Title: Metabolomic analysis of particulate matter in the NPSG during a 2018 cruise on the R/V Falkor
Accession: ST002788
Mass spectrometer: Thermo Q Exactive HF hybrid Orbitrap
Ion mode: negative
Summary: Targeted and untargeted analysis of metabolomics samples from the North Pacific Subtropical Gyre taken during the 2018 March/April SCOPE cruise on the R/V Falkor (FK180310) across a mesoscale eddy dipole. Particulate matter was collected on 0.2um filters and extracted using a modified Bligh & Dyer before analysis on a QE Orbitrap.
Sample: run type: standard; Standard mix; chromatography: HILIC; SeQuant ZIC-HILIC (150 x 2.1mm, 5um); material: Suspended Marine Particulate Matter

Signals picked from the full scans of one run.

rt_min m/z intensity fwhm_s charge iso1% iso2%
6.64 133.051 2.3e5 9 - - -
6.64 307.140 1.4e5 41 - - -
6.64 119.024 1.1e5 6 - - -
6.64 161.046 9.6e4 13 - - -
6.64 227.092 9.1e4 5 - - -
6.65 266.090 1.7e5 19 - - -
6.65 157.997 8.1e4 13 - - -
6.65 199.097 7.7e4 9 - - -
6.67 331.177 1.0e5 9 - - -
6.67 170.996 9.4e4 22 - - -
6.70 273.098 1.5e5 23 - - -
6.71 119.034 1.1e5 12 - - -
6.71 131.090 9.4e4 15 - - -
6.71 107.933 8.7e4 11 - - -
6.71 249.098 6.5e4 7 - - -
6.73 116.933 4.7e5 141 - - -
6.73 61.027 2.5e5 14 - - -
6.73 133.059 1.3e5 15 - - -
6.74 257.103 1.0e5 29 - - -
6.74 102.055 8.1e4 11 - - -
6.74 348.870 6.6e4 6 - - -
6.76 194.905 1.3e5 11 - - -
6.76 188.077 1.1e5 9 - - -
6.77 60.957 1.8e5 7 - - -
6.79 96.976 3.1e5 118 - - -
6.79 284.268 1.0e5 20 - - -
6.79 131.083 9.8e4 11 - - -
6.79 241.108 9.2e4 6 - - -
6.80 175.062 2.3e5 14 - - -
6.80 157.015 1.2e5 39 - - -
6.80 172.062 1.1e5 15 - - -
6.80 156.015 8.6e4 12 - - -
6.80 239.140 8.1e4 6 - - -
6.80 85.998 7.8e4 13 - - -
6.82 82.040 6.5e5 12 - - -
6.82 105.045 6.5e5 5 - - -
6.82 148.051 5.5e5 5 - - -
6.82 134.035 5.4e5 4 - - -
6.82 65.997 5.1e5 6 - - -
6.82 136.051 5.0e5 4 - - -
